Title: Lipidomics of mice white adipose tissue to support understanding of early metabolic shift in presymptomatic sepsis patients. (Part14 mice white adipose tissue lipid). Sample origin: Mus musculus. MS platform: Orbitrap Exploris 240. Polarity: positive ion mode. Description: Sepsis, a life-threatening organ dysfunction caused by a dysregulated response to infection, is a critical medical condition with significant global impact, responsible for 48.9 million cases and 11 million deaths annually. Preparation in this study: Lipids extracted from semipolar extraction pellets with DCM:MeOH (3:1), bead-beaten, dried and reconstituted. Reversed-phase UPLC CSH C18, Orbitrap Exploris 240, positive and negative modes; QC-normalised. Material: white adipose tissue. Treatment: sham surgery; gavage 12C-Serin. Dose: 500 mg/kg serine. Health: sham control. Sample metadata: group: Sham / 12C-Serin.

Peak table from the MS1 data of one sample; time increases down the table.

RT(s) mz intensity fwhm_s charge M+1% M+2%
827 781.581 2.1e5 6 - - -
827 952.302 1.7e6 6 - - -
827 953.303 1.7e6 6 1 71 56
827 769.596 8.4e5 7 1 47 -
827 1331.080 5.3e5 3 - - -
827 970.314 5.1e5 3 1 42 -
827 945.200 4.5e5 5 1 95 100
827 931.221 4.3e5 3 1 61 -
827 929.223 3.8e5 3 - - -
827 1330.078 3.8e5 4 - - -
827 1446.160 3.3e5 4 - - -
827 818.194 3.2e5 4 - - -
827 751.562 3.2e5 16 - - -
827 817.193 2.9e5 4 - - -
827 686.203 1.7e5 14 - - -
827 611.185 1.5e5 9 - - -
828 764.639 1.6e6 5 1 43 13
828 1193.314 1.4e6 4 - - -
828 889.233 1.3e6 4 1 68 65
828 694.634 9.9e5 4 1 53 22
828 1133.276 6.9e5 4 - - -
828 1195.313 6.3e5 3 1 36 -
828 653.571 5.3e5 3 1 43 -
828 828.671 5.1e5 5 1 40 -
828 773.485 4.5e5 3 - - -
828 706.498 4.0e5 6 - - -
828 728.501 3.7e5 4 - - -
828 512.416 3.6e5 7 - - -
828 1243.170 3.6e5 7 - - -
828 1209.281 2.7e5 10 1 90 -
828 432.280 2.6e5 16 - - -
828 744.671 2.6e5 3 - - -
828 242.121 2.3e5 16 - - -
828 463.130 2.2e5 13 - - -
828 1023.217 1.6e5 3 - - -
828 1101.304 1.4e5 3 - - -
829 621.545 1.7e6 3 1 47 11
829 711.511 7.7e5 4 1 54 -
829 705.500 5.2e5 4 - - -
829 785.571 4.1e5 5 - - -
829 701.486 3.5e5 4 - - -
829 806.686 2.8e5 7 - - -
829 1305.972 2.7e5 5 1 75 -
829 452.394 2.5e5 14 - - -
829 484.384 2.4e5 13 - - -
829 1269.202 2.2e5 5 - - -
829 1280.043 1.9e5 3 - - -
829 629.196 1.8e5 13 - - -
829 1115.315 4.8e5 5 1 104 -
829 820.702 4.6e5 5 1 53 -
829 1114.313 4.3e5 4 - - -
829 792.668 3.3e5 9 1 59 -
829 626.235 1.7e5 8 - - -
829 611.628 1.4e5 7 - - -
830 1059.256 1.2e6 5 1 90 76
830 1058.255 1.0e6 6 - - -
830 327.201 1.6e5 7 - - -
831 795.611 7.7e5 5 1 68 -
831 818.686 2.9e5 7 - - -
831 832.703 2.8e5 5 - - -
831 396.332 2.0e5 5 - - -
831 1086.160 1.5e6 3 1 102 -
831 790.656 1.3e6 5 1 51 -
831 594.582 7.1e5 4 1 41 -
831 730.597 6.6e5 7 - - -
831 1204.240 6.5e5 6 1 119 -
831 1142.221 6.2e5 4 1 93 89
831 846.718 5.1e5 5 1 60 -
831 616.564 4.9e5 3 1 43 -
831 735.554 4.2e5 5 - - -
831 811.585 4.2e5 5 1 61 -
831 576.572 3.3e5 4 - - -
831 295.957 2.5e5 8 - - -
831 572.437 1.8e5 8 - - -
831 772.644 1.7e5 5 - - -
832 1264.206 1.2e6 4 1 104 92
832 1078.285 1.2e6 3 1 47 -
832 728.581 1.1e6 3 1 50 -
832 1278.221 1.1e6 5 1 124 -
832 1242.176 9.4e5 8 - - -
832 1218.254 5.7e5 6 1 117 -
832 1259.105 5.1e5 6 1 73 56
832 733.538 4.8e5 3 - - -
832 1257.106 3.5e5 4 1 110 -
832 784.644 2.9e5 3 - - -
832 1160.363 2.8e5 5 1 76 -
832 749.512 2.6e5 3 1 60 -
832 1118.321 2.6e5 5 1 75 -
832 1158.363 2.4e5 4 - - -
832 1428.228 2.1e5 4 - - -
833 584.473 1.9e5 5 - - -
833 740.553 1.6e5 5 - - -
833 1444.382 4.6e5 3 - - -
833 1118.237 4.0e5 3 - - -
833 578.588 3.5e5 3 - - -
833 224.128 3.2e5 33 - - -
833 1324.320 3.0e5 5 - - -
833 651.676 2.4e5 3 - - -
833 337.274 2.4e5 3 - - -
833 776.233 2.1e5 7 - - -
834 1082.255 1.4e6 4 1 99 108
834 1445.382 8.3e5 3 1 106 76
834 1269.265 5.2e5 4 1 62 33
834 1054.222 5.0e5 3 1 100 68
834 1267.271 3.6e5 3 - - -
834 341.305 3.4e5 3 - - -
834 950.803 3.1e5 3 1 67 -
834 1340.335 2.5e5 14 1 103 -
834 748.644 2.4e5 3 - - -
834 1323.326 2.2e5 5 - - -
834 716.437 2.0e5 15 - - -
834 1343.333 1.9e5 6 - - -
834 927.727 1.9e5 3 - - -
834 1326.317 1.8e5 7 - - -
834 514.395 1.6e5 5 - - -
834 1322.323 1.6e5 6 - - -
834 869.144 1.3e5 4 - - -
834 630.194 1.3e5 6 - - -
835 706.635 7.1e5 3 1 43 -
835 692.619 6.6e5 3 1 52 -
835 1068.240 4.4e5 3 1 71 63
835 1285.276 3.3e5 15 - - -
835 629.553 2.9e5 3 - - -
835 1387.291 2.9e5 4 - - -
835 722.628 2.7e5 5 - - -
835 361.366 2.5e5 15 - - -
835 756.635 2.4e5 3 - - -
835 922.770 2.2e5 7 1 74 -
835 628.378 1.9e5 4 - - -
835 778.585 1.4e5 4 - - -
835 698.255 1.7e6 5 1 66 53
835 709.514 8.8e5 24 1 29 -
836 719.702 1.1e6 3 1 51 -
836 723.531 9.2e5 44 - - -
836 628.603 9.1e5 4 - - -
836 697.539 3.6e5 9 - - -
837 765.577 5.3e5 22 - - -
837 1241.274 1.7e6 3 - - -
837 1172.305 1.4e6 4 - - -
837 1247.356 1.4e6 3 - - -
837 1221.489 1.4e6 3 - - -
837 355.070 1.4e6 5 - - -
837 666.566 1.1e6 6 - - -
837 1224.526 9.5e5 3 - - -
837 268.978 8.8e5 5 - - -
837 642.580 7.9e5 5 - - -
837 1205.325 7.8e5 3 1 110 -
837 1367.260 6.6e5 4 1 114 67
837 227.448 6.5e5 3 - - -
837 305.591 5.5e5 3 - - -
837 1135.337 5.3e5 7 - - -
837 305.341 5.0e5 3 - - -
837 1342.334 4.7e5 8 - - -
837 554.175 4.3e5 7 - - -
837 388.254 4.0e5 8 - - -
837 305.091 4.0e5 3 - - -
837 228.105 3.6e5 23 - - -
838 1173.306 1.8e6 5 1 94 62
838 1116.242 1.7e6 4 1 104 102
838 1176.300 1.6e6 3 1 76 43
838 203.086 1.5e6 5 - - -
838 620.599 1.4e6 4 1 45 -
838 1187.311 1.1e6 5 - - -
838 359.028 1.1e6 5 - - -
838 1185.314 7.2e5 3 - - -
838 1277.308 6.2e5 3 - - -
838 285.010 6.0e5 4 - - -
838 429.088 5.2e5 5 - - -
838 305.581 4.3e5 3 - - -
839 1384.289 1.7e6 9 - - -
839 685.436 1.6e6 23 - - -
839 1330.225 1.6e6 6 - - -
839 750.558 8.2e5 59 - - -
839 1311.196 8.2e5 5 1 128 -
839 693.586 6.5e5 5 - - -
839 1162.284 6.0e5 4 1 89 85
839 684.203 5.5e5 37 - - -
839 445.120 5.1e5 6 - - -
839 1235.358 4.6e5 4 - - -
839 1141.206 4.6e5 3 - - -
839 299.062 8.7e5 6 - - -
839 692.583 7.1e5 10 - - -
840 1068.365 1.4e6 3 1 90 88
840 1082.371 1.0e6 3 1 101 92
840 1241.178 9.4e5 3 1 37 -
840 1297.235 7.8e5 3 - - -
840 937.308 6.0e5 3 - - -
840 998.289 5.1e5 3 1 97 -
840 823.666 4.3e5 3 - - -
840 1284.275 3.1e5 11 - - -
840 1112.339 1.5e6 3 1 94 90
840 1388.193 1.5e6 11 - - -
840 818.225 1.2e6 3 - - -
840 819.226 1.0e6 3 - - -
840 1386.193 1.0e6 11 - - -
840 1390.191 9.8e5 10 1 56 -
840 820.224 9.7e5 3 1 57 -
840 774.661 6.2e5 3 - - -
840 701.409 5.9e5 23 1 46 -
840 936.306 5.4e5 3 - - -
